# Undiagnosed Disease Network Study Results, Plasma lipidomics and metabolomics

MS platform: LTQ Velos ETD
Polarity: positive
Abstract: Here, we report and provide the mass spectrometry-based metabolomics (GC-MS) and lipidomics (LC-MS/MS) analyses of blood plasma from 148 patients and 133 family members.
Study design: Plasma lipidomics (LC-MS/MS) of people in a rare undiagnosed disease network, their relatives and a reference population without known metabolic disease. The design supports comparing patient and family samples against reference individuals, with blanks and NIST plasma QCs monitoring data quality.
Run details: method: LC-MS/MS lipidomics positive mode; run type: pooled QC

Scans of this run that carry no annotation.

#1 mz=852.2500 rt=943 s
282.9106 = 100 / 817.0695 = 85 / 570.4742 = 42 / 592.5602 = 38 / 354.9932 = 29 / 356.9995 = 21 / 356.0578 = 17 / 371.0151 = 17 / 430.9912 = 11 / 281.0573 = 10 / 447.2328 = 10 / 792.6178 = 10 / 444.9957 = 9 / 815.8251 = 9 / 430.0883 = 9 / 579.1649 = 8 / 794.6461 = 7 / 373.0436 = 7 / 446.1671 = 6 / 505.1055 = 6 / 767.5202 = 5 / 429.1440 = 5 / 340.9511 = 5 / 610.4892 = 4 / 595.0835 = 4 / 342.9347 = 4 / 791.8772 = 3 / 793.4505 = 3

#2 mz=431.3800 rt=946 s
165.0619 = 100 / 166.0651 = 75 / 167.0417 = 63 / 413.3537 = 47 / 402.3631 = 35 / 403.3669 = 30 / 412.3832 = 29 / 205.1334 = 19 / 206.1482 = 17 / 207.1095 = 16 / 163.0711 = 12 / 164.1087 = 11 / 220.1193 = 10 / 191.0691 = 9 / 192.0620 = 9 / 219.1422 = 8 / 221.1272 = 8 / 177.0866 = 7 / 193.0845 = 6 / 175.1152 = 5 / 176.0780 = 5 / 150.0421 = 5 / 149.0717 = 5 / 203.2133 = 5 / 304.2605 = 5 / 189.1261 = 5 / 291.3472 = 4 / 318.2768 = 4

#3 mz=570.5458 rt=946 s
272.2442 = 100 / 225.1295 = 48 / 254.2019 = 23 / 328.2389 = 15 / 496.4648 = 14 / 135.0050 = 9 / 553.4010 = 7 / 207.0765 = 7 / 514.2823 = 7 / 271.2664 = 6 / 123.0143 = 6 / 149.0225 = 5 / 137.0102 = 5 / 163.1237 = 4 / 120.9829 = 4 / 151.0564 = 3 / 158.1428 = 3

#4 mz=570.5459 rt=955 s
272.2493 = 100 / 225.1543 = 49 / 254.2406 = 20 / 328.2551 = 16 / 496.4493 = 16 / 134.9784 = 9 / 271.2392 = 7 / 121.0755 = 6 / 137.0632 = 5 / 123.0102 = 4 / 172.1048 = 4 / 163.0949 = 4 / 149.0765 = 4 / 151.1675 = 4 / 158.1938 = 4 / 207.1691 = 4 / 153.0143 = 3

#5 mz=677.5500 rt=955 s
184.0732 = 100 / 185.0769 = 28 / 186.0776 = 13

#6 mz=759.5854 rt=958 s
701.4454 = 100 / 700.4130 = 86 / 741.5931 = 74 / 699.5004 = 73 / 281.0543 = 58 / 742.4881 = 44 / 503.2139 = 43 / 740.7065 = 38 / 504.1860 = 30 / 723.6812 = 28 / 505.1095 = 27 / 729.5591 = 27 / 619.7816 = 23 / 697.5010 = 20 / 690.9277 = 18 / 184.0539 = 18 / 637.8932 = 17 / 341.0466 = 16 / 429.1058 = 15 / 749.9548 = 15 / 329.1825 = 13 / 282.0214 = 11 / 298.8966 = 11 / 732.4883 = 11 / 551.4539 = 11 / 430.9832 = 10 / 511.2796 = 10 / 618.5335 = 10

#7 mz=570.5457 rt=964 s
272.2704 = 100 / 225.1449 = 46 / 254.2655 = 22 / 328.2850 = 14 / 496.3566 = 13 / 135.0056 = 11 / 271.3004 = 8 / 137.0081 = 6 / 149.0381 = 5 / 123.0552 = 5 / 151.0812 = 5 / 121.0007 = 5 / 207.2053 = 5 / 158.1895 = 4 / 553.4044 = 4 / 153.0564 = 4 / 273.2326 = 4 / 125.1575 = 3

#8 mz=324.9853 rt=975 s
307.1935 = 100 / 306.2257 = 36 / 267.1678 = 33 / 289.1514 = 23 / 293.1075 = 18 / 279.2526 = 16 / 237.0203 = 15 / 265.1581 = 13 / 308.2283 = 12 / 195.1657 = 11 / 271.2327 = 9 / 221.1212 = 9 / 165.1798 = 8 / 209.1318 = 8 / 123.0707 = 8 / 109.0577 = 7 / 253.2160 = 7 / 290.1792 = 7 / 137.0668 = 7 / 233.2057 = 6 / 295.3285 = 6 / 197.7769 = 6 / 179.0357 = 6 / 266.1909 = 5 / 155.9454 = 5 / 237.8600 = 5 / 162.9621 = 4 / 297.1388 = 4

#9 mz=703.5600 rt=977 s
184.0291 = 100 / 185.0056 = 29 / 685.5188 = 12 / 186.0179 = 11 / 684.5400 = 4

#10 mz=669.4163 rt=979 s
499.2393 = 100 / 555.3021 = 85 / 611.3598 = 22 / 544.4690 = 17 / 220.2552 = 13 / 436.8174 = 12 / 466.0997 = 11 / 490.3986 = 11 / 299.8642 = 10

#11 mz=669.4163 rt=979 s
611.3881 = 100 / 651.5233 = 33 / 544.5071 = 29 / 545.4348 = 22 / 613.3260 = 13 / 397.4090 = 9 / 652.3858 = 8 / 650.8697 = 8 / 660.4518 = 7 / 609.3925 = 7 / 593.3294 = 7 / 369.1620 = 6 / 440.1731 = 6 / 381.2312 = 6 / 383.2573 = 6 / 479.2426 = 6 / 640.5525 = 5 / 542.5236 = 5 / 633.6694 = 5 / 481.4812 = 5 / 365.2994 = 5 / 523.6071 = 5 / 591.4619 = 5 / 165.0613 = 5 / 511.1753 = 4 / 553.8745 = 4 / 567.4639 = 4 / 413.4746 = 4

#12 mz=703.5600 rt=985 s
184.0141 = 100 / 184.9969 = 34 / 685.5027 = 17 / 185.9901 = 13

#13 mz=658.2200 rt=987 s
237.0792 = 100 / 239.0757 = 42 / 238.0797 = 31 / 163.0604 = 7 / 313.0951 = 5 / 311.0974 = 5

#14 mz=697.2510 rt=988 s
638.3624 = 100 / 516.4174 = 54 / 517.5460 = 28 / 534.5070 = 19 / 535.4805 = 11 / 679.5692 = 10 / 680.3560 = 8 / 678.5296 = 7 / 262.2827 = 5 / 518.4977 = 4 / 649.8489 = 4 / 533.7356 = 4 / 519.7208 = 3 / 609.4380 = 3 / 177.1565 = 3 / 689.0111 = 3

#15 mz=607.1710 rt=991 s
163.0603 = 100 / 237.0791 = 57 / 281.0508 = 31 / 311.0975 = 23 / 149.0447 = 19 / 299.0611 = 18 / 181.0709 = 17 / 225.0427 = 16 / 221.0843 = 9 / 207.0321 = 7 / 341.0169 = 6 / 355.0704 = 5 / 359.0286 = 5 / 297.0458 = 4 / 147.0654 = 4 / 385.1165 = 4 / 241.0372 = 3 / 415.0370 = 3 / 223.0273 = 3

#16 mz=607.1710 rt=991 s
237.0425 = 100 / 163.0053 = 85 / 385.0554 = 81 / 311.0918 = 79 / 551.2955 = 12 / 148.9727 = 7 / 132.9652 = 7 / 281.0374 = 5 / 181.0162 = 5 / 429.0709 = 5 / 207.0633 = 4 / 589.5346 = 4 / 355.0545 = 3

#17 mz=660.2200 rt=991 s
239.0756 = 100 / 237.0791 = 85 / 238.0797 = 53 / 240.0769 = 20 / 241.0722 = 13 / 313.0945 = 7 / 163.0600 = 6 / 165.0566 = 3

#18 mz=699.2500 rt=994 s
639.4686 = 100 / 681.5674 = 56 / 640.4954 = 30 / 638.4899 = 22 / 682.4462 = 11 / 625.1732 = 10 / 528.4415 = 9 / 345.2920 = 9 / 518.4418 = 8 / 253.1259 = 7 / 427.0447 = 7 / 538.5771 = 7 / 655.9852 = 6 / 355.0440 = 6 / 480.4232 = 6 / 309.2697 = 6 / 266.9512 = 6 / 516.4547 = 6 / 223.1062 = 6 / 687.9763 = 6 / 690.4413 = 5 / 365.3032 = 5 / 653.4000 = 5 / 609.3513 = 5 / 576.0958 = 5 / 635.5564 = 5 / 197.1878 = 4 / 312.3502 = 4

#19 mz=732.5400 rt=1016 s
183.9918 = 100 / 185.0111 = 31 / 185.9838 = 10 / 591.4780 = 10 / 714.4493 = 3

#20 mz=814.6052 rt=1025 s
631.4695 = 100 / 184.0731 = 32 / 146.9818 = 31 / 609.4888 = 20 / 814.5941 = 18 / 755.4647 = 15

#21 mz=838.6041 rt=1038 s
780.4894 = 100 / 779.8474 = 14 / 653.4519 = 14 / 778.3589 = 7

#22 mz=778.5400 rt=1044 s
595.4694 = 100 / 719.4614 = 63 / 146.9817 = 51 / 778.5358 = 39 / 573.4875 = 28

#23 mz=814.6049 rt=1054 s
184.0731 = 100 / 502.3287 = 64 / 503.3322 = 27 / 524.3100 = 14 / 504.3455 = 13 / 443.2597 = 8 / 796.5675 = 7 / 124.9995 = 7 / 410.8466 = 6 / 371.9638 = 6 / 541.4831 = 6 / 455.0967 = 6 / 709.8046 = 6 / 109.1009 = 6 / 315.8509 = 5 / 505.3582 = 5 / 295.9088 = 5 / 485.3565 = 5 / 282.2090 = 5 / 573.4275 = 5 / 339.6521 = 5 / 126.0435 = 4

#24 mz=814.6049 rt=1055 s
756.4648 = 100 / 673.6632 = 13 / 755.6945 = 9 / 502.2684 = 9 / 672.6882 = 7 / 797.5544 = 5 / 796.5547 = 5 / 544.2155 = 5 / 503.2438 = 4 / 674.4814 = 3 / 184.0632 = 3 / 629.4655 = 3 / 782.5121 = 3 / 754.4374 = 3

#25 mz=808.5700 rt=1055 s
184.0168 = 100 / 748.4863 = 60 / 184.9763 = 20 / 749.5233 = 17 / 747.5627 = 14 / 624.4927 = 8 / 623.6154 = 4 / 186.0069 = 4

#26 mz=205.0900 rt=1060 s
163.1121 = 100 / 104.0714 = 90 / 135.1158 = 76 / 169.1715 = 58

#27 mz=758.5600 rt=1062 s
184.0731 = 100 / 185.0767 = 25 / 186.0775 = 10

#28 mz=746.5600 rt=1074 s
183.9448 = 100 / 184.9512 = 28 / 622.4652 = 10 / 185.9423 = 9

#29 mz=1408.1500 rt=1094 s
704.5782 = 100 / 703.6559 = 92 / 887.6014 = 78 / 886.6675 = 48 / 705.5410 = 21 / 888.6027 = 17 / 886.0535 = 8 / 703.0073 = 6 / 718.6025 = 4 / 686.5712 = 3 / 685.5638 = 3 / 717.5554 = 3

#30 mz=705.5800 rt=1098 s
184.0732 = 100 / 185.0768 = 26 / 186.0775 = 10 / 124.9997 = 4
